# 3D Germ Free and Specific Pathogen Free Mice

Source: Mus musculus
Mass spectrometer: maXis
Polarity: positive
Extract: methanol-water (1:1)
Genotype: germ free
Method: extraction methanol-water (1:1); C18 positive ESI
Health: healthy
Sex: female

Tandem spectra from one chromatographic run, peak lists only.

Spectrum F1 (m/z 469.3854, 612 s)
# vs (50-100%)
469.386
# m (4-15%)
163.914	116.059	217.090	305.287	102.083	172.118	173.096	289.107	219.178	186.178	174.073	425.491	127.026	85.108	270.140	466.533	270.238	414.374	95.090	343.135	299.157

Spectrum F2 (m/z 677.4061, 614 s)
# vs (50-100%)
607.389	495.265	551.331	663.457
# s (15-50%)
608.393	664.454	677.407
# m (4-15%)
552.327	675.465	439.210	496.271	664.543	135.006	277.210	423.317	608.439	409.272	626.729	447.286	675.525	551.566	162.049

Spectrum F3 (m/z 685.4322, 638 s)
# vs (50-100%)
685.434
# s (15-50%)
683.429	118.099	261.175	683.472	516.131	626.414	293.327	365.725	447.296	683.584
# m (4-15%)
134.097	532.200	656.397	221.015	479.341	553.153	321.234	282.841	341.227	454.177	467.112

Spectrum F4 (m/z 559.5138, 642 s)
# vs (50-100%)
559.511
# s (15-50%)
515.317
# m (4-15%)
319.234	209.188	91.059	354.282	444.313	215.071	315.029	557.378	418.462	467.387	170.966	371.168	315.075	443.367	218.093	351.172	413.144	216.926	307.249	500.285

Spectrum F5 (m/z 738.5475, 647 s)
# vs (50-100%)
738.548
# s (15-50%)
184.075	385.186	735.446
# m (4-15%)
274.928	117.097	190.902	187.150	736.451	258.161	327.143	270.980	465.319	264.892	704.959	184.981	271.095	530.661	635.984	164.921	248.167	370.278

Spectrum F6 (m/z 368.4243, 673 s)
# vs (50-100%)
368.421
# s (15-50%)
349.352	324.325
# m (4-15%)
307.356	183.192	241.109	158.107	251.128	350.322	239.156	253.129	158.971	181.081	325.318	81.078	193.171	253.098	366.187	312.332	349.315	366.237

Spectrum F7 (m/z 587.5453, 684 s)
# vs (50-100%)
587.549
# s (15-50%)
315.192	256.872	585.444	251.280	208.893	242.854	259.088	246.105	217.079	531.366
# m (4-15%)
191.034	332.149	303.037	339.961	101.071	227.141	218.087	220.959	202.991	542.480	585.358

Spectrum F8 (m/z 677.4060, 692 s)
# vs (50-100%)
677.400
# s (15-50%)
439.156	439.207	675.581	253.142	601.365	288.991	607.380	452.280	208.889	133.987	324.895	638.631	278.936	287.995	238.990	252.965	421.228	87.047	137.062	489.486	270.996

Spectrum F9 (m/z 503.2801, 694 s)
# vs (50-100%)
503.281
# m (4-15%)
217.061	317.100	176.080	367.170	433.159	247.213	488.387	148.988	198.084	123.049	399.234	107.973	304.076	199.137	205.092	501.513	198.863	161.020	429.312	457.272	462.984

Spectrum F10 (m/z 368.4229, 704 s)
# vs (50-100%)
368.422
# s (15-50%)
324.319
# m (4-15%)
244.107	163.004	292.238	232.096	231.110	270.179	260.193	133.093	147.008	315.188	325.332	176.074	223.106	289.854	183.190	205.103	256.267	322.353	277.213	327.229

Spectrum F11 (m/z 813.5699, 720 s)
# vs (50-100%)
813.569
# s (15-50%)
535.260	536.268	230.992	326.177	637.719	206.141	443.277	277.978	275.089	791.308	307.134	341.183	527.364	811.459
# m (4-15%)
189.088	538.266	343.161	576.514	157.124	319.214	410.833

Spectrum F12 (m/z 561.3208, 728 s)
# vs (50-100%)
561.322
# s (15-50%)
559.518	559.382	515.306	163.001	516.306	87.053	427.193	284.820
# m (4-15%)
301.185	346.076	231.061	191.034	203.070	559.573	282.286	320.870	139.075	227.192	184.980	192.989	317.316

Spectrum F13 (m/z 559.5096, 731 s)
# vs (50-100%)
559.505	90.984	215.021	297.943	124.092	182.891	216.923	301.218	150.137	222.011	205.039	312.300	354.969	443.311	491.338	175.126	255.049	320.869
# s (15-50%)
193.025	273.882	389.162	409.036

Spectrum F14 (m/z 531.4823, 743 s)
# vs (50-100%)
531.482
# s (15-50%)
140.149	300.206	158.970	226.957	490.024	529.364	176.072	253.054	119.097	144.823	81.079	143.158	389.348	194.024	118.985	319.157	187.147	469.797	148.983	288.935	313.074

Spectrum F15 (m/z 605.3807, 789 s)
# vs (50-100%)
537.392
# s (15-50%)
538.396	282.316	603.401	539.388	485.212
# m (4-15%)
570.339	541.512	530.669	242.279	326.122	185.979	296.344	369.211	492.199	558.974	126.077	277.107	171.067	221.006	541.082	324.287

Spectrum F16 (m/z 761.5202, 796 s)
# vs (50-100%)
247.117	184.076
# s (15-50%)
537.395	124.042	185.080
# m (4-15%)
248.118	125.047	124.094	117.013	247.172	408.800	243.290	216.920	139.056	261.175	375.717	534.324	537.472	115.075	157.104	226.953	245.291

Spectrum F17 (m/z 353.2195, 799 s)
# vs (50-100%)
230.142	148.092
# s (15-50%)
231.145	124.094
# m (4-15%)
98.088	278.131	149.096	213.137	138.072	137.062	172.087	336.193	204.890	93.039	174.963	273.151	83.065	241.972	255.130	255.152	144.998	171.003
